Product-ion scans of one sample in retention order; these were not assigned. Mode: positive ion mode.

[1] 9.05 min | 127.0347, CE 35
67.0546 670
69.0702 554
71.0494 643
78.9973 288
81.0702 818
85.0650 465
97.0080 358
99.0036 685
109.1016 999
113.0193 975
127.0351 454

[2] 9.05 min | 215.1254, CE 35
81.0702 121
109.1015 49
127.1124 71
149.9673 51
149.9897 64
149.9978 54
150.0078 62
215.1263 999

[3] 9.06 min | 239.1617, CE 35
54.8906 130
57.0702 172
59.0494 188
60.0530 112
76.8812 120
76.9632 111
81.0702 153
105.0339 243
107.0861 197
119.0863 158
123.0444 146
123.0809 229
153.1962 131
185.0202 116
223.9854 110
239.1626 999

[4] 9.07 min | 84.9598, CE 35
63.3309 856
68.9612 843
73.8051 951
73.9095 864
79.7080 999

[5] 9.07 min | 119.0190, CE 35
52.9365 574
72.0810 914
91.0544 999
92.0315 540
98.9290 528
109.8779 570

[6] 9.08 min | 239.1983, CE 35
105.0340 69
107.0861 84
119.0862 52
123.0448 82
123.0809 153
168.0369 69
223.0038 51
239.1993 999

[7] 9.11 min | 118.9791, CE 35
69.0702 594
72.0447 656
72.0811 999
91.0546 580

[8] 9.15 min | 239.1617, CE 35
57.0701 203
67.0547 142
80.9481 121
86.8727 113
89.0600 102
95.0497 104
95.0860 165
98.1264 105
109.1014 142
123.0808 124
135.1171 122
137.0602 247
151.0758 131
151.1122 103
180.9627 111
221.1542 156
239.1631 999

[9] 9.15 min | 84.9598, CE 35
52.1750 924
54.5280 838
57.3730 999
77.6828 810
78.6409 841
79.1852 878
80.0548 757

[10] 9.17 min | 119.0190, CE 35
54.0546 680
69.0703 735
72.0449 861
72.0811 698
87.0809 999
102.0536 795

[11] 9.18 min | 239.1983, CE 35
67.0546 65
72.0448 87
81.0701 78
86.8646 66
100.0946 57
102.0463 57
105.0702 67
122.0386 54
123.0810 99
163.0386 61
193.1230 86
239.1991 999

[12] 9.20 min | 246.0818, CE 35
51.9341 890
140.1432 859
157.8290 999
214.0178 899

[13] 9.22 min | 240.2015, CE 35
56.0683 735
231.9955 809
240.2024 999

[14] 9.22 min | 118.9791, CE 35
64.9413 374
66.0524 400
69.0703 670
72.0447 820
72.0811 999
73.9085 382

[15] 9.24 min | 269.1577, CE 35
55.0545 765
69.0703 541
70.9225 397
71.0495 428
71.0859 410
81.0703 999
91.0546 396
93.0702 552
95.0861 516
108.9153 425
248.9473 412

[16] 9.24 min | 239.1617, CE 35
57.0702 158
69.0703 211
81.0702 116
95.0859 203
114.9731 130
123.0810 141
130.1512 110
137.0966 139
168.1915 121
202.1538 104
239.1628 999

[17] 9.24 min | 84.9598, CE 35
50.4894 999
53.3782 860
55.7285 845
68.0696 796
68.5733 797
74.1306 835
81.1238 862

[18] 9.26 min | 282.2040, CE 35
134.0968 24
250.1789 999
282.2056 311

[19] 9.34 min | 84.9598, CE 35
51.0274 755
52.7190 722
67.4168 999

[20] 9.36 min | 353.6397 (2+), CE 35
137.0242 999
138.0274 62
141.1030 117
192.0664 75
194.0457 24
194.0821 33
220.0614 25
233.0932 84
277.1197 141
285.6330 268
286.1345 88
351.2048 24
353.6414 613
526.2325 31
570.2590 89
571.2620 29

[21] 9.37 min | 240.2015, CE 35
81.0703 905
89.0031 412
93.0703 497
95.0858 572
208.9285 427
240.2027 999

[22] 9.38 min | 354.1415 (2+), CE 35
109.0290 21
137.0241 999
138.0273 75
141.1029 123
192.0664 85
194.0457 29
194.0818 33
220.0614 25
233.0931 94
277.1195 136
285.6328 229
286.1345 77
320.1627 22
351.2045 24
354.1428 207
526.2322 27
570.2585 78
571.2618 27

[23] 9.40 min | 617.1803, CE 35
167.8720 25
398.2433 61
498.1517 66
499.1559 140
531.5062 28
545.7457 25
557.1649 74
558.1696 314
617.1829 999

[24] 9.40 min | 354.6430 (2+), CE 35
56.0498 23
58.0654 26
109.0287 28
137.0240 999
138.0274 269
139.0281 24
141.1029 109
142.1062 22
192.0664 76
193.0691 21
194.0453 26
194.0817 32
207.1024 35
233.0935 80
234.0965 48
253.1080 29
277.1191 92
277.6213 35
278.1227 40
285.6328 103
286.1344 269
286.6361 47
351.2043 24
354.6440 186
526.2324 24
527.2357 25
570.2586 24
571.2600 85

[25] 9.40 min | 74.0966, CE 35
51.7821 45
74.0969 999

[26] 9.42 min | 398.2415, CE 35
398.2436 999

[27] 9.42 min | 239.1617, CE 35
57.0702 472
64.9511 208
81.0703 483
90.0214 228
94.9174 227
95.0858 313
193.1592 287
221.1538 404
225.8870 251
233.9450 274
239.1629 999

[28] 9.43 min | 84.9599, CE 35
50.0689 846
50.9166 902
52.9956 965
55.0077 862
57.9535 945
61.9014 903
61.9865 929
68.0965 925
68.9104 855
69.0057 930
70.0689 916
71.0608 902
71.9253 938
72.8797 880
73.9480 844
77.9049 999
78.9338 836
79.0813 834

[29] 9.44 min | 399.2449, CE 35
398.2435 266
399.2468 999

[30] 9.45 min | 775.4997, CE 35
398.2435 676
399.2468 999
400.2495 474

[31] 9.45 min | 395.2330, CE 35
57.0703 83
58.0737 27
209.1294 29
210.1332 31
217.1145 21
275.1766 62
276.1802 28
293.2063 28
294.1907 31
295.1935 21
302.1878 86
303.1912 81
304.1940 45
348.1614 25
376.2611 25
377.2646 675
378.2674 999
395.2349 801

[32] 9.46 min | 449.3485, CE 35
74.0970 999
376.2614 75
449.3507 62

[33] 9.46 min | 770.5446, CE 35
293.1873 23
294.1908 22
302.1877 62
303.1912 43
376.2613 677
377.2646 999
378.2674 471
393.2880 37
394.2915 54
395.2349 581
395.2948 30
395.7366 155
404.2407 26
414.2083 45
582.8622 46
583.3633 22

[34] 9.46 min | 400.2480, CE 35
58.0653 7
400.2495 999

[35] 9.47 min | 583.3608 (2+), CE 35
302.1876 38
304.1193 24
395.2348 999
395.7364 815
396.2377 148
398.2431 48
404.2403 50
404.7415 46
414.2088 54
583.3630 69

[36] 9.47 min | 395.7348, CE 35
57.0703 69
58.0736 21
275.1767 45
294.2086 21
295.1937 30
302.1877 71
303.1907 39
304.1939 52
348.1611 23
377.2643 43
378.2673 999
379.2700 122
395.7363 339

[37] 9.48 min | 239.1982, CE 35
55.0180 78
57.0703 198
81.0702 145
89.0601 82
91.0545 100
95.0858 172
105.0700 110
119.0857 115
123.0446 160
134.9574 84
193.1071 92
193.1597 114
239.1991 999

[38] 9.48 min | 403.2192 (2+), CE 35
57.0701 54
73.0473 117
91.0577 64
102.2557 19
119.0495 27
119.9530 20
167.1396 24
208.0225 26
237.0804 113
268.9796 45
275.1767 59
276.1800 20
285.0110 131
293.1879 41
299.0623 23
302.1875 224
303.1908 46
304.4808 20
328.3362 25
355.0718 203
358.2501 66
364.1323 29
376.2608 155
403.2211 999
430.1807 538
431.1836 99
448.1912 99
449.1959 21

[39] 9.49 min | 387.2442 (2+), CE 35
62.9027 37
66.6413 33
73.0471 63
83.2290 42
88.8192 39
92.8711 33
105.0703 80
133.5909 35
135.7577 39
171.6563 37
233.8160 41
260.8579 38
275.1765 66
299.4023 40
302.1870 182
355.0714 98
365.9421 33
387.2460 999
398.2303 94
399.2303 54
399.9996 34
416.2415 136
417.2439 53
496.8372 36
501.2208 40
568.7484 40
617.2110 38
636.0753 45

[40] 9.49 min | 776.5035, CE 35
113.8774 20
149.9913 21
291.2068 20
398.2433 527
399.2465 999
400.2494 796
401.2521 301

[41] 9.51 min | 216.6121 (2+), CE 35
52.5014 28
52.9315 26
55.0545 96
56.9565 26
57.0703 175
59.0496 217
69.0703 999
71.0495 59
71.0860 141
73.0652 54
78.4060 30
80.9483 80
81.0702 39
83.0859 45
85.1015 100
89.0601 114
111.0445 30
111.1174 619
129.1280 62
135.0808 68
155.0709 54
161.0965 27
173.0811 41
229.7856 30
230.0299 30
340.2773 28
341.9752 28
396.5253 34

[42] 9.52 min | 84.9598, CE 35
54.2346 854
73.2560 999

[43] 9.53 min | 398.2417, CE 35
398.2435 999

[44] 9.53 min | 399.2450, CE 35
398.2433 254
399.2467 999

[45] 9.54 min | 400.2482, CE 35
50.9135 17
58.9657 20
392.1264 21
400.2495 999

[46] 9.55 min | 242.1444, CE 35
55.0546 157
67.0546 328
80.9481 148
81.0702 182
95.0858 382
97.1013 158
109.1016 244
121.1019 181
149.9680 160
149.9806 129
242.1456 999

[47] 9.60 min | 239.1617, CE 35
57.0700 82
95.0857 132
109.0646 74
126.9682 79
165.1278 137
193.1594 95
239.1631 999

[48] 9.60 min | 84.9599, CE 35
61.5427 999
71.7843 956
81.4475 830

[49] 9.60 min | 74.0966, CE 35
67.8024 33
74.0969 999

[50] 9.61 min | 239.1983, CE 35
50.0108 46
67.0546 65
69.0701 45
80.9483 70
81.0703 73
95.0861 71
128.1556 46
133.1026 54
137.0968 54
225.0621 58
239.1992 999

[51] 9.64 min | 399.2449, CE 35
58.0352 35
80.9482 47
89.1023 33
165.0744 27
227.1799 30
393.9043 30
399.2466 999

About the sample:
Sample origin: Vibrio cholerae
Acquired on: Thermo Fusion Orbitrap
Study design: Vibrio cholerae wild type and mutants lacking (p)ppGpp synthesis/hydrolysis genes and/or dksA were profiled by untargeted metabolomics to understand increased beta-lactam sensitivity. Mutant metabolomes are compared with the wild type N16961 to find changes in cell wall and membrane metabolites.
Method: rp pos
Genotype: wild type
Material: bacterial cells
Strain: N16961 background
Data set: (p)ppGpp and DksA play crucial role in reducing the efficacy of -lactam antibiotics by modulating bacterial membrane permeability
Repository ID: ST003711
